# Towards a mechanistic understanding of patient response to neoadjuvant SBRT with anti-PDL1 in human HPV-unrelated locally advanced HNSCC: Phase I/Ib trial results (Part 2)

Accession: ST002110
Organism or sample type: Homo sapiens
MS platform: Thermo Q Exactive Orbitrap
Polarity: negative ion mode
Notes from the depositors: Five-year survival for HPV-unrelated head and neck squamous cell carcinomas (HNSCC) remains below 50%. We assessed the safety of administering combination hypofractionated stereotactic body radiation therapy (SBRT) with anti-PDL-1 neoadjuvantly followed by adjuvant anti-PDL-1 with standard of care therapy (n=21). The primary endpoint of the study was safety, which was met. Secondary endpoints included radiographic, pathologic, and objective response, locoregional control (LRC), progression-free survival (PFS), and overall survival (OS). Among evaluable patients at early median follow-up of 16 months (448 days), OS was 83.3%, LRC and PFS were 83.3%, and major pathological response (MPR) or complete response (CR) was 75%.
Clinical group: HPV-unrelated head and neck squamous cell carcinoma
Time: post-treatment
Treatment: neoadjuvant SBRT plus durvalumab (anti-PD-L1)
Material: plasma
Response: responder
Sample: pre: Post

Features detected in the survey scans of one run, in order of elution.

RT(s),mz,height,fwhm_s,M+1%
227,192.911,1.3e5,2,-
227,96.055,1.3e5,3,-
227,148.062,1.3e5,2,-
227,156.990,1.1e5,1,-
227,174.953,1.1e5,4,-
227,201.025,1.1e5,1,-
227,115.002,1.1e5,2,-
227,213.089,1.1e5,2,-
227,187.009,1.0e5,2,-
227,175.061,1.0e5,3,-
227,162.077,1.0e5,2,-
227,482.254,9.3e4,2,49
227,142.974,8.9e4,2,-
227,177.077,8.8e4,2,-
227,134.864,8.5e4,2,-
227,200.093,8.0e4,3,-
227,885.550,7.5e4,2,45
227,128.958,7.2e4,2,-
227,201.112,6.6e4,3,-
227,232.924,6.6e4,2,-
227,135.970,6.6e4,2,-
227,81.044,6.5e4,3,-
227,286.912,6.4e4,2,-
227,149.082,6.3e4,2,-
227,215.104,6.3e4,2,-
227,101.932,5.9e4,2,-
227,759.566,5.8e4,2,54
227,156.942,5.8e4,5,-
227,174.078,5.6e4,3,-
227,160.062,5.5e4,3,-
227,588.330,5.2e4,3,-
227,227.105,4.7e4,2,-
227,176.894,4.6e4,2,-
227,137.023,4.5e4,2,-
227,248.973,4.5e4,1,-
227,94.040,4.4e4,3,-
227,290.776,4.2e4,2,-
227,184.915,4.0e4,2,-
227,136.862,3.8e4,2,-
227,130.943,3.7e4,2,-
227,829.645,3.3e4,2,-
227,843.660,3.2e4,2,-
227,137.082,3.1e4,4,-
227,202.109,3.0e4,3,-
227,175.097,2.9e4,5,-
227,789.612,2.7e4,2,-
227,869.675,2.7e4,2,-
227,151.039,2.6e4,3,-
227,166.061,2.6e4,3,-
227,218.104,2.6e4,3,-
227,122.071,2.5e4,4,-
227,231.937,2.5e4,4,-
227,602.347,2.4e4,2,-
227,803.629,2.3e4,2,-
227,164.926,2.3e4,2,-
227,861.549,2.2e4,2,-
227,180.077,2.2e4,3,-
227,365.218,1.9e4,4,-
227,778.561,1.9e4,2,-
227,72.992,2.0e5,4,-
227,125.899,1.8e5,3,-
227,343.995,1.6e5,5,12
227,100.003,1.4e5,2,-
227,210.930,1.4e5,2,-
227,295.807,1.2e5,3,-
227,253.809,1.1e5,3,-
227,160.934,1.1e5,3,-
227,165.018,1.0e5,3,-
227,241.144,9.0e4,2,-
227,73.028,8.5e4,6,-
227,352.856,7.9e4,1,-
227,144.976,6.9e4,5,-
227,172.993,6.7e4,2,-
227,127.896,6.4e4,3,-
227,288.908,6.4e4,1,-
227,234.920,6.2e4,3,-
227,212.926,6.1e4,2,-
227,211.921,5.9e4,3,-
227,171.946,5.8e4,1,-
227,131.070,5.6e4,5,-
227,275.878,5.4e4,1,-
227,80.024,4.9e4,3,-
227,215.128,4.8e4,4,-
227,229.144,4.3e4,3,-
227,733.550,4.2e4,3,-
227,145.086,3.8e4,5,-
227,145.922,3.5e4,1,-
227,198.839,3.5e4,2,-
227,288.998,2.9e4,4,-
227,215.092,2.8e4,5,-
227,227.128,2.6e4,3,-
227,199.170,2.4e4,5,-
227,221.081,2.4e4,2,-
227,245.139,2.3e4,5,-
227,138.018,2.2e4,10,-
227,156.000,1.8e4,9,-
227,215.009,1.4e5,6,-
227,277.874,9.8e4,7,-
227,171.102,9.0e4,8,-
227,243.160,8.0e4,2,-
227,240.160,4.3e4,2,-
227,89.940,2.9e4,3,-
227,147.945,2.7e4,3,-
227,281.248,2.6e4,9,-
227,214.922,2.3e4,2,-
227,199.097,2.1e4,6,-
227,253.217,1.6e4,9,-
227,162.019,1.6e4,6,-
227,98.974,1.2e4,9,-
228,242.176,1.2e5,2,-
228,582.378,9.1e4,5,-
228,221.121,6.2e4,10,-
228,180.940,6.1e4,2,-
228,290.903,5.1e4,3,-
228,569.365,5.1e4,7,-
228,540.331,4.5e4,5,-
228,316.890,3.9e4,5,-
228,292.900,3.5e4,3,-
228,269.176,3.0e4,1,-
228,185.117,3.0e4,4,-
228,164.082,2.9e4,25,-
228,257.176,2.3e4,4,-
228,112.003,1.8e4,4,-
228,243.123,1.7e4,4,-
228,138.969,1.6e4,1,-
228,259.119,1.6e4,3,-
228,308.956,1.5e4,4,-
228,219.087,1.3e4,5,-
228,347.003,1.2e5,16,-
228,283.191,1.1e5,2,-
228,282.207,9.7e4,2,-
228,174.040,7.0e4,4,-
228,231.123,6.4e4,12,-
228,526.315,6.2e4,3,-
228,112.936,5.3e4,5,-
228,256.236,4.2e4,10,-
228,306.960,4.1e4,7,-
228,285.207,3.3e4,3,-
228,346.993,3.3e4,17,-
228,124.965,3.3e4,2,-
228,98.954,3.2e4,3,-
228,237.915,2.7e4,3,-
228,130.086,2.7e4,7,-
228,259.155,2.7e4,3,-
228,246.939,2.6e4,6,-
228,172.997,2.5e4,6,-
228,293.176,2.5e4,2,-
228,227.201,2.5e4,12,-
228,215.165,2.4e4,3,-
228,88.039,2.3e4,4,-
228,229.180,2.2e4,5,-
228,352.997,2.1e4,6,-
228,173.995,2.0e4,2,-
228,287.186,2.0e4,3,-
228,257.139,1.9e4,5,-
228,273.171,1.9e4,5,-
228,213.149,1.9e4,4,-
228,270.812,1.7e4,10,-
228,301.202,1.7e4,4,-
228,273.134,1.5e4,4,-
228,176.948,2.1e5,4,-
228,236.916,1.6e5,4,-
228,173.117,8.9e4,4,-
228,187.133,7.0e4,4,-
228,240.907,4.3e4,5,-
228,156.996,4.0e4,5,-
228,161.889,3.4e4,4,-
228,160.976,3.1e4,4,-
228,217.144,3.0e4,4,-
228,166.890,2.8e4,5,-
228,241.074,2.3e4,13,-
228,177.948,2.2e4,3,-
228,199.133,1.9e4,4,-
229,201.904,3.8e4,9,-
229,162.887,3.5e4,3,-
229,163.889,2.2e4,6,-
229,203.904,2.2e4,7,-
229,294.940,1.9e4,2,-
229,227.165,1.6e4,2,-
229,161.008,1.5e4,6,-
229,348.000,1.7e5,18,-
229,238.911,1.3e5,5,-
229,76.968,1.1e5,20,-
229,299.099,7.0e4,13,-
229,196.885,6.1e4,4,-
229,204.903,5.4e4,12,-
229,201.149,4.6e4,4,-
229,348.997,4.4e4,10,-
229,202.902,4.4e4,8,-
229,583.381,2.9e4,6,-
229,160.888,2.7e4,2,-
229,145.031,2.7e4,8,-
229,299.958,2.6e4,13,-
229,200.903,2.4e4,6,-
229,239.911,2.3e4,5,-
229,158.992,2.2e4,6,-
229,99.970,2.2e4,8,-
229,189.112,2.1e4,5,-
229,158.889,2.1e4,4,-
230,568.362,1.9e5,6,-
